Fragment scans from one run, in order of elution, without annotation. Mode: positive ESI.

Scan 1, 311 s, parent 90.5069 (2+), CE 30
44.0495 / 100
145.8261 / 6
64.2490 / 5
65.8204 / 5
70.2894 / 4
79.6192 / 4
53.6096 / 4

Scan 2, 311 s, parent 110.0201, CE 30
88.0042 / 100
110.0200 / 68
78.9989 / 67
77.9987 / 65
87.0040 / 36
42.0338 / 31
89.0082 / 30
98.0135 / 10
68.9933 / 8
97.0095 / 8
69.9936 / 7
83.9968 / 6
90.0084 / 6
99.0136 / 4
82.9964 / 4
93.0018 / 2
91.0090 / 2

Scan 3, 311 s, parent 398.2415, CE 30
398.2411 / 100
398.3786 / 1
398.1043 / 1
398.1319 / 1
398.3511 / 1

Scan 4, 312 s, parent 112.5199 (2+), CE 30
91.5047 / 100
100.5099 / 77
79.9967 / 48
89.0020 / 37
117.9596 / 15
92.5034 / 15
84.9945 / 11
92.0058 / 11
112.5192 / 10
101.5086 / 9
140.9754 / 8
101.0112 / 8
135.9699 / 8
70.9913 / 6
132.5310 / 6
80.9952 / 5
90.0007 / 4
80.4973 / 3

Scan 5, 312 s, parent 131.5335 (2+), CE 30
90.5069 / 100
111.0201 / 96
99.5121 / 75
86.0964 / 27
78.9989 / 18
88.0042 / 15
91.5046 / 11
112.0178 / 10
131.5334 / 8
100.5098 / 8
111.5218 / 8
91.0088 / 6
115.9640 / 4
69.9935 / 4
100.0141 / 4
138.9799 / 4
133.9747 / 3
83.9967 / 3

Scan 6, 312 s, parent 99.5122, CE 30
58.0289 / 100
82.0646 / 62
69.0335 / 59
72.0807 / 58
83.0850 / 55

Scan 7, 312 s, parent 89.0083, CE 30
72.0445 / 100
46.0652 / 62
44.0495 / 55
89.0083 / 19
47.0684 / 16

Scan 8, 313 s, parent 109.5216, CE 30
77.9987 / 100
87.0040 / 56
89.0083 / 53
98.0136 / 24
42.0338 / 19
68.9934 / 10
77.0011 / 6
82.9965 / 5
90.0083 / 4
86.0065 / 4
99.0139 / 2

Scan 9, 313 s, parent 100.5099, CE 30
59.0604 / 100
60.0444 / 11

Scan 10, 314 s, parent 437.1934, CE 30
437.1928 / 100
303.1203 / 1

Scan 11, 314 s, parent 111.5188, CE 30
78.9990 / 100
88.0043 / 55
79.9967 / 37
83.9968 / 35
42.0338 / 26
89.0019 / 22
84.9944 / 14
69.9936 / 11
97.9997 / 10
91.0090 / 10
70.9913 / 8
100.0138 / 7
98.9974 / 3
93.0018 / 3
92.0060 / 3
93.9995 / 3
97.0096 / 2

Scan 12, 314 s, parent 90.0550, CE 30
44.0495 / 100
90.0548 / 54

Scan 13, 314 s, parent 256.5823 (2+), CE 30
135.0804 / 100
107.0855 / 34
209.0104 / 14
172.9746 / 9
233.9001 / 9
136.0838 / 6
215.8896 / 5
251.0212 / 5
250.0380 / 4
155.9957 / 4
97.1014 / 4
244.0103 / 3
181.0158 / 3
269.0313 / 3
202.9840 / 3
265.0359 / 3
232.0255 / 3
142.9637 / 2

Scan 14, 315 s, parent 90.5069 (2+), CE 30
44.0495 / 100
88.0039 / 7
138.9798 / 5
111.0774 / 5
66.7696 / 5
157.7351 / 4

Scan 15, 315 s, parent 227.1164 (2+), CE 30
100.1121 / 100
209.1647 / 38
71.0856 / 15
153.0208 / 14
99.0804 / 13
185.0109 / 7
283.1199 / 6
86.0965 / 6
170.9949 / 6
83.0855 / 6
199.0261 / 5
57.0700 / 5
81.0700 / 5
255.0888 / 5
69.0700 / 5
55.0543 / 4
95.0853 / 4
186.0901 / 4

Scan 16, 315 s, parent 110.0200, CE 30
110.0200 / 100
88.0042 / 81
77.9987 / 60
78.9989 / 48
87.0040 / 43
89.0083 / 34
42.0338 / 25
98.0136 / 14
90.0083 / 8
68.9934 / 7
69.9936 / 7
97.0095 / 6
83.9968 / 4
99.0135 / 4
100.0142 / 2
82.9965 / 2

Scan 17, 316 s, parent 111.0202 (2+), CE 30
90.5069 / 100
99.5122 / 63
111.0202 / 60
78.9990 / 47
88.0042 / 30
83.9968 / 15
115.9640 / 12
91.5046 / 9
138.9801 / 8
69.9937 / 8
133.9747 / 7
91.0090 / 6
131.5334 / 5
100.5096 / 4
100.0139 / 4
79.9967 / 3
156.9902 / 2
97.9997 / 2

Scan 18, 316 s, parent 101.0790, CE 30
59.0604 / 100
101.0791 / 56
60.0444 / 13

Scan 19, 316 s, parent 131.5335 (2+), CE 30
111.0201 / 100
90.5069 / 96
99.5121 / 71
86.0964 / 28
78.9989 / 15
88.0042 / 15
91.5046 / 11
112.0178 / 11
131.5334 / 10
111.5218 / 8
100.5098 / 8
91.0088 / 6
100.0140 / 5
115.9640 / 4
138.9800 / 4
69.9936 / 4
133.9745 / 3

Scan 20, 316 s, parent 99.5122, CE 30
69.0334 / 100
58.0290 / 66
72.0443 / 35

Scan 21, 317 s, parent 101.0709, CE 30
59.0604 / 100
101.0710 / 37
60.0444 / 13

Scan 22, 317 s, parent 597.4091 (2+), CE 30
309.2788 / 100
133.0859 / 33
310.2818 / 14
177.1124 / 8
155.0701 / 6
283.1753 / 4
204.1010 / 3
134.0894 / 3
280.2360 / 2
140.9951 / 2
131.0716 / 2
313.2759 / 2
135.9557 / 2

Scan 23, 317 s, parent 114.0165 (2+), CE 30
102.5085 / 100
114.0165 / 98
93.5032 / 91
91.0005 / 48
81.9952 / 42
102.0104 / 28
93.0051 / 20
68.0495 / 18
92.5033 / 14
101.5088 / 14
86.0600 / 13
90.5022 / 11
90.0007 / 10
134.5302 / 9
94.0047 / 7
121.9565 / 7
81.4969 / 7
103.0101 / 7

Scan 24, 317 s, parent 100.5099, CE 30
59.0604 / 100
60.0444 / 11

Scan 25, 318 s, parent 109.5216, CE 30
77.9987 / 100
87.0040 / 63
89.0083 / 60
98.0136 / 26
42.0338 / 19
68.9934 / 11
82.9966 / 6
77.0012 / 5
90.0083 / 5
86.0062 / 4

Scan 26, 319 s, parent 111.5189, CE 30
78.9990 / 100
88.0043 / 63
79.9967 / 35
83.9968 / 30
42.0339 / 27
89.0020 / 23
91.0089 / 14
69.9937 / 10
97.9998 / 10
84.9945 / 10
100.0141 / 8
93.0017 / 5
70.9918 / 4
92.0057 / 3
98.9976 / 3
93.9999 / 2

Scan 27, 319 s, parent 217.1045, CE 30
217.1045 / 100
135.9267 / 4
69.0698 / 3
116.9719 / 3
67.0542 / 3
95.0861 / 3
213.8395 / 2
151.8515 / 2
172.1395 / 2

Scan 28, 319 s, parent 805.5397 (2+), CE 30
311.2949 / 100
312.2978 / 14
177.1122 / 10
184.0737 / 8
283.1746 / 4
226.9397 / 4
155.0708 / 4
175.0965 / 3
243.1225 / 3
197.1532 / 3
371.2277 / 2
332.1697 / 2
991.1678 / 2

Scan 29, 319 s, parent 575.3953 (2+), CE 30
309.2787 / 100
133.0858 / 23
310.2831 / 12
123.1170 / 8
352.2521 / 8
177.1122 / 7
334.2412 / 6
137.1328 / 6
155.0707 / 5
263.2372 / 5
135.1170 / 4
239.2370 / 4
311.2935 / 4
121.1012 / 4
131.0704 / 4
147.1170 / 3
558.4542 / 3
149.1319 / 2

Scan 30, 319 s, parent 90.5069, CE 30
44.0495 / 100
53.2146 / 4
48.2822 / 4
41.3211 / 4
67.8192 / 4
62.1739 / 4
42.4461 / 4

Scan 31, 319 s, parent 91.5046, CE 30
45.0528 / 100
89.0020 / 77
44.0494 / 55

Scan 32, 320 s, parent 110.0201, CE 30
110.0200 / 100
88.0042 / 75
77.9987 / 51
78.9989 / 42
87.0040 / 34
89.0082 / 31
42.0338 / 22
98.0135 / 15
69.9936 / 6
90.0084 / 6
97.0095 / 6
68.9934 / 6
83.9967 / 4
99.0136 / 3
100.0141 / 2
91.0090 / 2

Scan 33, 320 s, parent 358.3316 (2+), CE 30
358.3314 / 100
312.3265 / 6
286.3106 / 3
117.9599 / 3
115.9640 / 3
340.3220 / 1
88.0758 / 1
312.2858 / 1
158.9851 / 1
317.8107 / 1
156.9917 / 1

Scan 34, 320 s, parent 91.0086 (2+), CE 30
44.0494 / 100
169.1402 / 89
115.3854 / 89
50.5306 / 84
41.9630 / 80
117.0901 / 80
46.6118 / 79
173.2089 / 77
164.5740 / 76
155.9567 / 75
51.8461 / 74
60.3428 / 66

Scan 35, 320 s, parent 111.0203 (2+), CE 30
90.5069 / 100
99.5122 / 68
111.0202 / 64
78.9989 / 45
88.0042 / 27
83.9968 / 15
115.9640 / 14
91.5046 / 10
138.9800 / 8
133.9746 / 7
69.9936 / 6
91.0090 / 6
100.5099 / 5
131.5334 / 5
97.9998 / 4
79.9968 / 4
100.0138 / 4
89.0018 / 3

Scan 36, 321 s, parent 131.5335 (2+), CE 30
90.5069 / 100
111.0202 / 77
99.5122 / 63
86.0964 / 24
78.9989 / 15
91.5046 / 11
88.0042 / 11
112.0178 / 8
100.5098 / 7
131.5335 / 7
111.5218 / 7
91.0088 / 6
69.9936 / 5
115.9640 / 4
100.0140 / 4
138.9801 / 4
83.9968 / 3
133.9746 / 3

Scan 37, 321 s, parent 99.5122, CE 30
58.0289 / 100
83.0857 / 76
69.0335 / 62
82.0651 / 41
42.0015 / 36

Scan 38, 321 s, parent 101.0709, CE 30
59.0604 / 100
101.0710 / 42
60.0444 / 13

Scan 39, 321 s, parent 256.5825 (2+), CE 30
135.0805 / 100
79.0544 / 14
233.8994 / 13
172.9744 / 12
136.0838 / 7
209.0106 / 7
215.8889 / 7
155.9945 / 6
107.0856 / 5
115.9648 / 5
251.0207 / 5
202.9834 / 4
123.1167 / 4
142.9640 / 4
181.0157 / 4
132.9783 / 3
56.8852 / 3
73.0908 / 3

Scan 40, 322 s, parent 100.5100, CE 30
59.0604 / 100
60.0444 / 15

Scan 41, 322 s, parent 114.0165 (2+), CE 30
114.0166 / 100
102.5086 / 93
93.5032 / 80
91.0005 / 56
81.9954 / 36
93.0050 / 19
102.0107 / 19
68.0495 / 15
134.5298 / 13
92.5035 / 13
101.5086 / 13
90.0007 / 11
90.5024 / 10
144.9726 / 9
86.0600 / 8
139.9675 / 8
94.0046 / 8
96.0444 / 7

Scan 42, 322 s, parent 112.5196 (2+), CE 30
91.5046 / 100
100.5099 / 70
79.9967 / 47
89.0019 / 35
92.5033 / 14
117.9594 / 13
84.9944 / 12
112.5192 / 10
101.5086 / 10
92.0058 / 9
140.9753 / 8
101.0108 / 8
135.9700 / 8
80.9954 / 7
132.5310 / 6
70.9914 / 5
90.0005 / 4
98.9976 / 4

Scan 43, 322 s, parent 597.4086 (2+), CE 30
309.2789 / 100
133.0859 / 39
310.2826 / 15
177.1122 / 11
204.1019 / 8
283.1754 / 7
131.0702 / 6
155.0698 / 4
135.1170 / 4
134.0894 / 3
205.1047 / 3
279.2318 / 3
313.2718 / 2
129.0552 / 2
284.1783 / 2
140.9944 / 2

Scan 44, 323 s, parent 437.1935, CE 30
437.1930 / 100
303.1201 / 1

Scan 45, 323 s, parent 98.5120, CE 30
70.0652 / 100
71.0490 / 66

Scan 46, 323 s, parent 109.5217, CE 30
77.9987 / 100
87.0041 / 69
89.0083 / 59
98.0136 / 30
42.0338 / 22
68.9934 / 13
90.0084 / 6
82.9966 / 5
77.0012 / 5
99.0135 / 4
86.0061 / 3

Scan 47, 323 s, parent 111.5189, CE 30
78.9990 / 100
88.0042 / 60
79.9967 / 33
83.9968 / 32
42.0338 / 25
89.0019 / 20
91.0089 / 14
84.9944 / 12
97.9997 / 11
69.9935 / 10
93.0020 / 7
100.0143 / 6
98.9975 / 5
93.9998 / 3
97.0094 / 3
70.9916 / 2
98.0069 / 2

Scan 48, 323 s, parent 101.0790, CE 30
59.0604 / 100
101.0792 / 50
60.0444 / 12

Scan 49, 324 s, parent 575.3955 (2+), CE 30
309.2788 / 100
133.0860 / 25
310.2822 / 16
177.1121 / 7
155.0703 / 6
352.2511 / 5
123.1167 / 5
334.2403 / 4
135.1168 / 3
121.1011 / 3
263.2374 / 3
131.0704 / 3
137.1324 / 3
239.2371 / 3

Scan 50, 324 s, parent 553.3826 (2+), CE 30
309.2787 / 100
133.0860 / 31
310.2821 / 15
177.1113 / 9
155.0706 / 7
239.1488 / 6
326.3036 / 6
131.0705 / 4
240.1533 / 4
173.0804 / 3
221.1381 / 3
135.1169 / 3
121.1015 / 3
327.3073 / 3
123.1174 / 2
175.0972 / 2
243.1226 / 2

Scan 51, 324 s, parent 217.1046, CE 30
217.1045 / 100
135.9261 / 6
156.8554 / 2
129.1021 / 2
84.1129 / 2

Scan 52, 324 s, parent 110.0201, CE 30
110.0200 / 100
88.0042 / 79
77.9987 / 62
78.9989 / 47
89.0083 / 38
87.0040 / 37
42.0338 / 26
98.0136 / 14
68.9934 / 9
90.0083 / 8
69.9936 / 7
97.0095 / 6
83.9968 / 5
99.0135 / 4
82.9966 / 2
100.0142 / 2
91.0089 / 2

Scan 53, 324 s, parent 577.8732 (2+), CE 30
309.2785 / 100
829.4396 / 69
353.2544 / 33
335.2450 / 33
334.2405 / 24
352.2518 / 24
830.4400 / 19
873.4554 / 19
133.0860 / 16
310.2816 / 12
559.4524 / 11
917.5873 / 11
124.0066 / 10
265.0462 / 10
135.1169 / 9
961.6140 / 8
121.1012 / 8
1137.7137 / 7

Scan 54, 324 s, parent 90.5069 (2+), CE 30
44.0495 / 100
132.9882 / 4
79.0797 / 4
50.3684 / 4
57.7079 / 4
79.6394 / 3
67.7467 / 3

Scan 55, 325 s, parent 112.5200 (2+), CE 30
91.5046 / 100
100.5099 / 65
79.9967 / 44
89.0019 / 30
92.5033 / 13
117.9595 / 13
84.9944 / 12
92.0057 / 11
101.5086 / 9
140.9754 / 9
112.5191 / 7
101.0110 / 7
135.9700 / 7
80.9954 / 6
132.5309 / 6
70.9914 / 5
90.0008 / 4
98.9979 / 3

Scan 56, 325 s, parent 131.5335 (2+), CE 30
111.0201 / 100
90.5069 / 95
99.5122 / 69
86.0964 / 27
78.9989 / 15
88.0042 / 14
112.0178 / 12
91.5046 / 11
131.5334 / 10
100.5098 / 9
111.5219 / 9
91.0089 / 5
115.9641 / 4
100.0141 / 4
69.9936 / 4
138.9800 / 4
133.9746 / 3
83.9968 / 2

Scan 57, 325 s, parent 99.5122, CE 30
58.0291 / 100
69.0335 / 86
72.0444 / 68
82.0656 / 48
79.1089 / 45

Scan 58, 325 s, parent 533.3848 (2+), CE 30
309.2790 / 100
133.0859 / 37
310.2822 / 15
741.3910 / 11
177.1127 / 10
460.3303 / 10
1049.6553 / 6
785.4093 / 4
226.9297 / 4
135.1166 / 4
917.5804 / 3
131.0702 / 3
195.0032 / 3
221.1367 / 3
111.1165 / 2
130.0874 / 2
123.1171 / 2
742.3917 / 2

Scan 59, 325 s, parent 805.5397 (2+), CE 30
311.2948 / 100
312.2972 / 14
177.1124 / 8
184.0733 / 8
226.9386 / 3
175.0961 / 3
155.0698 / 3
239.1471 / 2

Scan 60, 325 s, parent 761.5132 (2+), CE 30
184.0734 / 100
311.2946 / 21
185.0770 / 8
312.2990 / 3

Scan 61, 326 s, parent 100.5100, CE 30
59.0604 / 100
60.0444 / 13

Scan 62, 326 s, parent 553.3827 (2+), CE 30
309.2787 / 100
785.4142 / 67
829.4316 / 24
133.0859 / 22
786.4240 / 20
310.2823 / 19
313.2750 / 11
1093.6899 / 9
917.5806 / 9
961.6064 / 7
1094.6873 / 6
177.1127 / 5
873.5494 / 5
311.2943 / 4
555.3499 / 4
135.1167 / 4
830.4399 / 4
918.5814 / 4

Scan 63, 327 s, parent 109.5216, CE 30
77.9987 / 100
87.0040 / 60
89.0083 / 59
98.0136 / 28
42.0338 / 19
68.9934 / 12
77.0010 / 6
82.9966 / 5
90.0086 / 5
86.0063 / 3
99.0137 / 2

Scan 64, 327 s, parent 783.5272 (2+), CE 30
311.2946 / 100
184.0733 / 35
312.2965 / 13
177.1124 / 8
199.0969 / 2
239.1491 / 2
155.0698 / 2

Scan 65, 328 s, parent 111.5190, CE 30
78.9990 / 100
88.0043 / 65
79.9967 / 41
83.9968 / 34
42.0339 / 29
89.0020 / 27
84.9944 / 15
97.9999 / 13
91.0091 / 12
69.9937 / 10
93.0023 / 6
98.9974 / 5
100.0133 / 5
70.9918 / 3
98.0070 / 2
97.0097 / 2
92.0059 / 2

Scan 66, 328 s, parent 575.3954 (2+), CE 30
309.2790 / 100
133.0859 / 25
310.2818 / 16
334.2405 / 7
155.0706 / 7
352.2518 / 6
575.3990 / 6
123.1171 / 6
177.1125 / 5
135.1171 / 5
263.2377 / 5
121.1015 / 4
137.1323 / 3
239.2373 / 3
173.0805 / 3
175.0968 / 3
311.2917 / 3
131.0707 / 3

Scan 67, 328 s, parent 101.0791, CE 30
59.0604 / 100
101.0792 / 43
60.0444 / 14

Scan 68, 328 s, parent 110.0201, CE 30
110.0200 / 100
88.0043 / 60
77.9988 / 52
78.9990 / 33
89.0083 / 32
87.0040 / 32
42.0339 / 20
98.0136 / 13
90.0083 / 7
68.9934 / 7
69.9936 / 5
97.0097 / 4
83.9968 / 4
99.0138 / 2
82.9965 / 2

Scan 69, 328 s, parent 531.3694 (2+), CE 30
309.2791 / 100
133.0860 / 29
310.2815 / 16
155.0706 / 6
177.1120 / 5
111.0447 / 4
135.1169 / 3
121.1019 / 3
131.0702 / 3
149.1323 / 3
199.0964 / 2
173.0807 / 2
113.0592 / 2
475.3227 / 2
129.0551 / 2

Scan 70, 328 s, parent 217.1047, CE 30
217.1045 / 100
135.9263 / 2
107.9349 / 1
125.9524 / 1
67.0969 / 1

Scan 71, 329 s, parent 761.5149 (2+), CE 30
184.0733 / 100
311.2945 / 19
185.0768 / 8
312.2972 / 3
177.1117 / 2

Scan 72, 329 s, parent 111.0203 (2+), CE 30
90.5070 / 100
111.0203 / 58
99.5123 / 57
78.9990 / 40
88.0043 / 24
83.9968 / 14
115.9641 / 12
138.9801 / 9
91.5046 / 8
69.9937 / 7
133.9748 / 7
91.0083 / 5
100.5098 / 5
131.5337 / 5
100.0140 / 4
97.9998 / 4
79.9968 / 3

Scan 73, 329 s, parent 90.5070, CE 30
44.0495 / 100
83.5921 / 4
88.3173 / 3
49.7098 / 3
45.4946 / 3
80.6147 / 3
44.0019 / 3

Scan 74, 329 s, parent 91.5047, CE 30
52.0184 / 100
44.0497 / 96
45.0529 / 70
55.9307 / 59

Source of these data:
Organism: Lacticaseibacillus casei
MS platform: Thermo Orbitrap Exploris 120
Time: 2 hours
Material: bacterial cells
Treatment: hydrogen peroxide oxidative stress
Medium: MRS
Genotype: wild type
Dose: 1.5 mM
Method: positive ion mode, reversed phase
Project: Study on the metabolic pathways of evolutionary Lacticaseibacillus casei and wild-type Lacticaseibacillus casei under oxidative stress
